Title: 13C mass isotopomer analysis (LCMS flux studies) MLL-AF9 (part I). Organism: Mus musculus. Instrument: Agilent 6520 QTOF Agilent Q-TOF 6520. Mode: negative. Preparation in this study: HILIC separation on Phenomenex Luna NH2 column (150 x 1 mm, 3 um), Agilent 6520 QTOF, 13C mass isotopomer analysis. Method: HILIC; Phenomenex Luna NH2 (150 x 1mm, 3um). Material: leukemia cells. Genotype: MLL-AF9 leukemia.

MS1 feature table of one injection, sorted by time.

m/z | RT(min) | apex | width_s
339.198 | 29.66 | 1.5e3 | 75
465.137 | 29.67 | 6.0e3 | 8
680.478 | 29.67 | 1.9e3 | 9
780.539 | 29.67 | 1.7e3 | 20
329.285 | 29.71 | 1.7e3 | 21
176.044 | 29.71 | 1.2e3 | 74
796.312 | 29.81 | 1.4e3 | 19
836.628 | 29.81 | 1.2e3 | 16
1043.246 | 29.84 | 1.3e3 | 50
445.232 | 29.86 | 1.8e3 | 67
261.055 | 29.86 | 1.7e3 | 77
465.140 | 29.87 | 5.7e3 | 11
445.126 | 29.87 | 2.2e3 | 8
289.061 | 29.89 | 2.3e3 | 11
393.279 | 29.91 | 1.6e3 | 90
681.492 | 29.91 | 1.3e3 | 8
892.596 | 29.92 | 2.2e3 | 40
407.154 | 29.92 | 1.3e3 | 9
846.646 | 29.94 | 1.9e3 | 10
466.169 | 29.94 | 1.7e3 | 10
742.527 | 29.94 | 1.4e3 | 7
780.552 | 29.96 | 1.6e3 | 7
465.147 | 29.97 | 5.4e3 | 103
1041.248 | 29.97 | 1.5e3 | 72
561.319 | 29.99 | 1.6e3 | 38
466.145 | 30.02 | 2.1e3 | 7
846.571 | 30.04 | 1.8e3 | 21
806.573 | 30.04 | 1.3e3 | 41
573.481 | 30.06 | 1.8e3 | 190
762.558 | 30.07 | 4.9e3 | 136
586.525 | 30.07 | 4.1e3 | 220
598.539 | 30.09 | 2.7e3 | 103
949.219 | 30.09 | 1.7e3 | 50
519.266 | 30.09 | 1.5e3 | 18
297.151 | 30.09 | 1.5e3 | 100
293.176 | 30.11 | 1.7e3 | 43
227.199 | 30.11 | 1.5e3 | 76
1104.342 | 30.11 | 1.3e3 | 10
345.084 | 30.12 | 2.4e3 | 13
750.535 | 30.12 | 2.4e3 | 91
